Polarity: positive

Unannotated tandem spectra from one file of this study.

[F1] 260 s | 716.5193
575.501 100.0

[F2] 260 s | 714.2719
573.490 100.0

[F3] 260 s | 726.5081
184.071 6.1
308.301 1.3
335.251 1.3
454.302 1.3
543.431 1.3
575.713 1.8
576.501 2.2
577.526 100.0
585.451 1.7
585.474 9.7
585.525 7.9
667.419 2.2
718.546 1.3
726.505 16.0

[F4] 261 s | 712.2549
571.471 100.0

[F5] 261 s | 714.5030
573.484 100.0

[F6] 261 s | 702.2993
86.098 1.9
99.115 1.2
127.149 1.2
184.076 100.0
559.483 2.5
559.513 3.7
560.509 12.0
561.509 73.2

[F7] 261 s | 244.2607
41.036 10.0
41.041 10.0
43.055 30.5
44.047 72.4
56.892 10.0
57.071 96.6
59.059 20.5
62.059 20.5
69.066 10.0
71.085 30.5
83.077 8.8
85.103 41.0
114.956 8.8
195.053 8.8
226.257 51.0
244.261 100.0

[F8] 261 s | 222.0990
43.017 11.1
45.034 1.5
87.044 100.0
135.030 1.6
138.068 1.1
152.059 5.9
163.064 3.4
178.077 2.5
179.080 13.4
180.082 2.2
222.102 2.2

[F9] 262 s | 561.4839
71.078 49.0
111.078 42.8
123.118 100.0
207.135 42.8
237.215 49.0
559.467 42.8

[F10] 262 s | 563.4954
69.070 50.3
85.099 16.6
95.087 16.6
109.098 16.6
177.166 14.5
184.066 16.6
233.226 16.6
237.217 16.6
373.410 14.5
520.450 16.6
563.491 100.0

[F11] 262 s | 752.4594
179.982 1.3
184.073 1.3
573.484 100.0
611.533 2.2
693.445 1.3
709.497 1.7
752.462 12.8

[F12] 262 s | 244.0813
43.055 49.0
57.035 100.0
71.047 49.0
79.046 42.8
83.045 49.0
91.054 100.0
107.081 49.0
130.047 49.0
135.113 49.0
145.097 42.8
244.084 100.0

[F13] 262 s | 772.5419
59.065 4.1
79.056 1.8
184.076 100.0
573.448 2.0
573.489 8.2
597.463 8.2
614.486 4.1
629.540 2.0
629.582 4.1
631.491 15.8
631.530 12.2
631.565 60.9
712.495 2.0
713.458 12.3
714.499 6.1
772.542 69.2

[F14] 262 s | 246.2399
56.052 50.0
62.063 21.4
67.057 24.5
71.087 21.4
74.059 74.5
83.085 24.5
106.079 21.4
136.054 24.5
144.094 21.4
171.116 21.4
228.213 24.5
228.225 100.0

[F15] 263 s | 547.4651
55.052 2.3
67.055 7.0
69.070 4.7
77.036 2.0
81.070 51.2
83.087 19.4
85.107 2.3
95.083 11.8
99.079 4.7
107.084 4.7
111.116 7.0
121.097 7.0
123.119 4.7
129.067 2.0
135.115 11.8
153.128 2.0
193.205 2.3
235.207 2.0
237.223 9.4
448.404 7.0
547.471 100.0

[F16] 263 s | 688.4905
547.467 100.0

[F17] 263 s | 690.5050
549.488 100.0

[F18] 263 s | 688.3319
547.471 100.0

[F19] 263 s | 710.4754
164.009 4.2
184.075 1.1
549.491 100.0
569.454 3.5
667.405 2.3
667.434 3.3
710.470 14.3

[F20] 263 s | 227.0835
55.053 8.8
81.070 3.8
83.083 8.8
93.060 3.8
97.058 3.8
100.115 100.0
115.039 4.3
127.051 4.3
158.080 3.8
181.071 4.3
181.079 22.0
183.091 22.0
209.069 4.3

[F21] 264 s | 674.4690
102.991 8.3
125.002 19.4
184.073 100.0
528.274 8.3
533.436 38.7
533.471 38.7
574.405 8.3
674.465 83.8

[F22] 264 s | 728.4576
71.086 1.4
85.100 1.6
99.117 1.2
184.076 2.0
304.261 1.0
587.541 100.0

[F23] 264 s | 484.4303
60.080 7.4
85.028 90.5
89.056 1.3
99.061 1.3
127.146 1.5
136.042 1.3
312.266 3.0
312.281 1.5
343.312 1.3
425.334 1.5
425.366 7.7
484.435 100.0

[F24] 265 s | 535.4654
127.051 21.4
147.071 50.0
205.156 21.4
265.141 21.4
281.048 100.0
311.251 24.5
341.011 24.5
414.996 24.5
501.140 21.4

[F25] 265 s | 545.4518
194.997 42.8
261.221 49.0
356.230 42.8
538.544 100.0
545.451 100.0

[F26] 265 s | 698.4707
118.049 6.8
164.007 23.5
179.980 6.8
221.090 6.8
281.058 7.7
328.310 7.7
355.066 6.8
493.433 6.8
515.412 23.5
518.493 15.8
535.478 6.8
545.427 31.5
557.357 7.7
582.454 6.8
639.403 88.4
655.428 15.8
698.462 100.0

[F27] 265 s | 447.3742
149.023 6.0
255.157 2.6
326.306 100.0
343.023 6.0

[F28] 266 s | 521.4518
57.070 6.1
72.046 5.3
81.068 12.5
95.086 6.1
95.087 12.5
109.102 24.9
121.086 6.1
121.103 12.5
133.086 6.1
135.117 12.5
139.121 6.1
193.191 5.3
211.210 18.6
313.294 5.3
374.070 5.3
447.161 5.3
521.459 100.0

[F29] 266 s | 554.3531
58.061 24.5
103.040 21.4
202.092 24.5
267.009 21.4
284.193 74.5
297.698 21.4
316.898 21.4
325.713 24.5
341.240 50.0
353.759 50.0
384.715 24.5
384.726 50.0
423.319 24.5
429.096 21.4
454.306 100.0
528.327 21.4
541.335 24.5

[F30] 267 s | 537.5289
147.067 31.3
281.303 47.6
282.054 84.0
282.282 92.0
299.299 100.0
327.962 15.6
341.006 15.6
415.044 15.6
417.036 15.6
504.100 23.3
519.509 7.7

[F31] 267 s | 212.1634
45.032 49.0
68.048 42.8
83.082 42.8
89.057 100.0
104.954 42.8
106.064 49.0
120.077 49.0
142.144 42.8
184.110 42.8

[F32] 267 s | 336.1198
74.023 8.6
89.053 9.9
112.039 8.6
115.036 9.9
127.056 8.6
131.039 8.6
157.048 20.2
261.130 8.6
292.083 9.9
306.072 9.9
320.084 20.2
321.099 30.0
336.115 100.0

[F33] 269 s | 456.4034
45.059 1.6
60.079 5.6
79.051 1.6
85.029 100.0
295.296 3.8
397.294 1.8
397.333 9.3
397.355 3.8

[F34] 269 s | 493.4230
67.051 10.9
81.068 10.9
85.099 10.9
93.065 10.9
98.984 22.2
102.060 9.5
109.097 22.2
121.099 10.9
135.117 10.9
149.142 9.5
155.006 44.3
183.169 10.9
219.215 9.5
289.162 9.5
336.266 10.9
339.287 100.0
452.156 9.5

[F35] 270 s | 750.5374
163.995 1.1
164.006 4.4
177.001 1.1
184.072 8.7
186.076 2.2
495.400 2.2
495.444 10.5
575.500 2.2
587.549 4.4
595.450 2.2
596.464 18.4
596.488 23.8
609.473 2.2
609.525 3.3
609.556 3.3
707.469 5.4
707.492 25.8
750.542 100.0

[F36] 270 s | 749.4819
182.073 2.9
184.072 67.9
185.074 6.8
317.234 3.4
550.485 6.8
595.472 100.0
606.580 6.8
608.561 17.0
749.487 17.0

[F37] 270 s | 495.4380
57.072 32.9
95.079 32.9
99.112 32.9
109.098 32.9
123.121 28.8
151.142 28.8
181.156 28.8
197.023 28.8
268.185 28.8
333.077 28.8
336.264 100.0
340.286 32.9
341.301 100.0
485.275 28.8

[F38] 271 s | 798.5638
136.059 100.0
498.216 87.5
539.434 87.5
599.484 100.0
602.538 87.5
696.374 87.5
762.461 87.5

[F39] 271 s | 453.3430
98.071 5.4
199.096 5.4
209.167 12.7
217.047 5.4
226.193 18.9
313.271 5.4
333.163 5.4
336.235 18.9
382.273 5.4
435.285 6.2
435.332 100.0
435.355 35.4

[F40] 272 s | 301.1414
59.058 100.0
85.098 100.0
100.037 87.5
111.053 100.0
269.144 87.5

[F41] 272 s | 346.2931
78.004 1.5
80.973 3.5
98.984 100.0
101.109 1.5
106.083 3.5
163.078 1.7
167.106 3.5
174.992 8.8
176.989 5.3
268.264 5.3
286.270 5.3
294.068 1.5
310.055 1.5
328.287 7.1

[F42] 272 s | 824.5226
71.091 2.7
485.294 3.1
493.417 6.3
549.471 9.4
551.502 6.3
597.476 9.4
749.498 2.7
765.496 6.3
824.531 100.0

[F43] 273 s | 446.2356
67.053 4.9
98.980 4.9
142.031 4.3
145.044 10.0
202.111 4.9
202.115 4.9
293.104 4.3
306.112 25.0
340.995 4.9
342.029 10.0
346.148 100.0
361.064 15.0
390.166 4.9
429.356 4.3
446.232 29.9

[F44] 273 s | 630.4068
71.085 4.9
123.121 4.9
164.007 85.2
319.256 4.9
355.065 4.9
415.241 4.9
467.406 11.4
489.344 11.4
489.375 16.9
570.347 4.9
587.359 16.9
613.459 4.9
630.400 100.0

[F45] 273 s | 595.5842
59.057 25.9
59.061 100.0
105.074 5.5
131.086 5.5
141.131 5.5
328.338 5.5
474.983 5.5
493.490 5.5

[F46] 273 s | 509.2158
81.067 2.3
95.085 3.4
105.064 1.1
107.078 1.1
107.084 2.3
111.083 1.1
133.098 1.1
133.104 3.4
147.116 2.3
155.010 5.6
161.138 1.1
173.027 2.3
187.142 1.1
245.222 2.3
247.062 3.4
319.266 2.3
337.276 100.0
473.256 4.5
509.211 35.1

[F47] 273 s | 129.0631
69.068 2.3
81.043 21.0
82.051 100.0
83.057 5.6
111.051 3.4

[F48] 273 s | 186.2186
80.045 100.0
93.067 100.0
169.039 87.5

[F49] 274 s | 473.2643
57.070 32.9
123.874 28.8
148.079 28.8
155.012 67.1
199.134 28.8
311.264 28.8
335.285 67.1
352.330 100.0
383.320 28.8
455.331 28.8

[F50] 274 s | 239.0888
87.041 87.5
91.052 100.0
114.025 87.5
133.021 100.0
175.046 87.5
192.147 100.0
237.138 87.5

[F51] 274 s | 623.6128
59.060 100.0
109.062 21.4
174.043 24.5
184.071 100.0
315.141 21.4
335.264 24.5
479.209 21.4
482.433 50.0
565.283 24.5

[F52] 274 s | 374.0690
57.033 32.9
57.072 32.9
69.031 28.8
85.028 67.1
97.023 32.9
109.068 28.8
115.043 100.0
131.032 32.9
139.061 28.8
145.045 32.9
153.027 32.9
346.080 28.8

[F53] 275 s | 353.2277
59.059 32.9
267.128 28.8
275.212 67.1
283.167 32.9
292.095 28.8
308.284 32.9
353.228 100.0

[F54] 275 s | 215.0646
43.016 100.0
57.069 49.0
94.028 42.8
132.088 42.8
153.076 49.0
158.094 42.8
167.088 49.0
173.094 42.8
180.063 49.0

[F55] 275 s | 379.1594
45.034 40.2
162.133 17.2
180.132 40.2
249.223 17.2
254.181 59.8
289.072 17.2
324.280 17.2
334.137 100.0
351.040 19.7
351.080 19.7
352.155 80.3

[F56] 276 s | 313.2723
41.041 10.1
43.053 11.5
55.057 11.5
57.037 23.6
69.069 23.6
71.085 35.1
81.065 11.5
81.070 23.6
85.099 11.5
89.061 11.5
91.056 100.0
107.078 11.5
136.056 11.5
136.062 23.6
149.013 11.5
227.156 10.1
282.270 10.1

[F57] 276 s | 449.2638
59.061 100.0
80.056 17.2
95.083 19.7
136.998 40.2
151.149 19.7
155.008 59.8
193.025 40.2
295.263 17.2
313.277 40.2
372.235 17.2

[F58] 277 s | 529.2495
185.103 10.0
195.003 34.6
198.972 34.6
335.288 10.0
406.151 10.0
437.211 46.4
484.222 10.0
529.255 100.0

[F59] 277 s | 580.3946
57.033 2.9
155.150 2.9
173.036 2.9
183.172 9.9
207.780 2.9
216.087 3.3
359.897 2.9
421.234 2.9
439.387 100.0
439.422 9.8

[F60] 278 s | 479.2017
101.070 28.8
194.987 28.8
197.019 32.9
215.029 28.8
289.234 28.8
339.280 67.1
361.056 100.0
463.394 28.8

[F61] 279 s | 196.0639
42.035 42.8
59.045 49.0
69.029 49.0
80.047 42.8
82.071 100.0
91.058 49.0
119.963 42.8
137.084 100.0

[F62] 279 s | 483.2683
55.057 1.5
72.078 1.5
85.065 1.5
110.068 1.5
149.131 1.5
155.010 5.3
173.009 1.7
199.152 1.5
219.171 1.7
219.219 3.5
237.208 1.7
244.832 1.5
293.244 1.5
311.251 100.0
423.260 1.5

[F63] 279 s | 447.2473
46.016 42.8
59.059 100.0
117.079 42.8
135.120 49.0
147.061 49.0
147.069 49.0
155.007 49.0
207.026 49.0
306.109 42.8
326.300 100.0
341.004 49.0
343.009 100.0
418.369 42.8
